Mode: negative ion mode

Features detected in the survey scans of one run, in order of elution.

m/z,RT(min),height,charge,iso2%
611.144,3.12,9.1e0,-,-
422.358,3.14,3.5e1,-,-
462.030,3.14,2.7e1,-,-
393.007,3.14,2.5e1,-,-
475.980,3.14,2.5e1,-,-
152.902,3.14,2.4e1,-,-
374.060,3.14,1.4e1,-,-
412.023,3.15,3.7e1,-,-
439.040,3.15,2.7e1,-,-
472.042,3.15,1.0e1,-,-
377.063,3.16,7.4e1,1,-
103.928,3.16,1.0e1,-,-
179.060,3.17,8.9e0,-,-
101.025,3.18,1.4e1,-,-
121.030,3.18,6.1e0,-,-
118.995,3.19,6.1e0,-,-
494.090,3.21,4.8e1,-,-
373.048,3.21,1.5e1,-,-
108.023,3.21,1.1e1,-,-
116.931,3.22,3.0e1,-,-
117.058,3.22,1.9e1,-,-
206.976,3.22,1.2e1,-,-
137.017,3.23,7.0e1,-,-
306.080,3.24,1.1e1,-,-
100.936,3.24,5.1e0,-,-
160.904,3.26,5.1e0,-,-
145.928,3.27,6.0e0,-,-
102.954,3.28,2.2e1,-,-
713.209,3.30,2.4e1,-,-
117.932,3.31,6.1e0,-,-
784.160,3.33,5.9e1,-,-
102.950,3.33,2.3e1,-,-
654.166,3.33,1.1e1,1,-
103.925,3.34,1.1e1,-,-
190.932,3.35,6.1e0,-,-
493.510,3.39,5.7e1,-,-
642.998,3.39,6.7e1,-,-
563.044,3.39,3.3e1,-,-
965.143,3.40,7.4e1,-,-
978.136,3.40,5.8e1,-,-
1388.246,3.40,4.4e1,-,-
766.062,3.40,3.0e1,-,-
1025.180,3.41,7.6e1,-,-
545.030,3.41,6.8e1,-,-
529.017,3.41,6.3e1,-,-
449.859,3.41,6.0e1,-,-
241.007,3.41,5.3e1,-,-
205.045,3.41,4.2e1,-,-
953.043,3.41,4.1e1,-,-
998.093,3.41,3.9e1,-,-
274.997,3.41,3.8e1,-,-
247.845,3.41,3.6e1,-,-
893.100,3.41,3.5e1,-,-
785.992,3.41,2.5e1,-,-
1403.128,3.41,2.2e1,-,-
115.924,3.41,1.7e1,-,-
869.104,3.41,1.5e1,-,-
517.994,3.42,6.6e1,-,-
464.058,3.42,5.9e1,-,-
465.064,3.42,5.2e1,-,-
461.049,3.42,5.0e1,-,-
372.051,3.42,4.8e1,-,-
577.130,3.42,3.4e1,-,-
179.888,3.42,2.1e1,-,-
549.993,3.42,1.4e1,-,-
546.989,3.43,7.6e1,-,-
541.988,3.43,3.4e1,-,-
152.899,3.43,3.4e1,-,-
311.932,3.43,2.7e1,-,-
530.047,3.45,2.9e1,-,-
306.997,3.46,1.6e1,-,-
550.965,3.48,6.1e0,-,-
551.190,3.49,2.5e1,-,-
206.979,3.50,1.3e1,-,-
251.096,3.50,8.1e0,-,-
137.011,3.51,5.0e1,-,-
160.045,3.51,4.8e1,-,-
116.931,3.51,3.4e1,-,-
975.386,3.51,2.9e1,-,-
152.902,3.51,1.2e1,-,-
991.368,3.51,1.2e1,-,-
115.924,3.51,7.0e0,-,-
372.054,3.53,3.1e1,-,-
1216.392,3.53,1.3e1,-,-
134.987,3.53,1.1e1,-,-
103.922,3.53,1.0e1,-,-
146.942,3.54,1.8e1,-,-
626.177,3.54,9.1e0,-,-
624.145,3.55,5.0e1,-,-
455.102,3.56,7.3e1,-,-
183.017,3.56,1.5e1,-,-
680.219,3.57,1.6e1,-,-
306.083,3.57,1.0e1,-,-
457.110,3.57,7.3e0,-,-
134.993,3.59,1.3e1,-,-
623.206,3.59,5.1e0,-,-
444.093,3.60,1.7e1,-,-
609.170,3.60,1.5e1,-,-
565.037,3.60,7.1e0,-,-
747.258,3.60,7.1e0,-,-
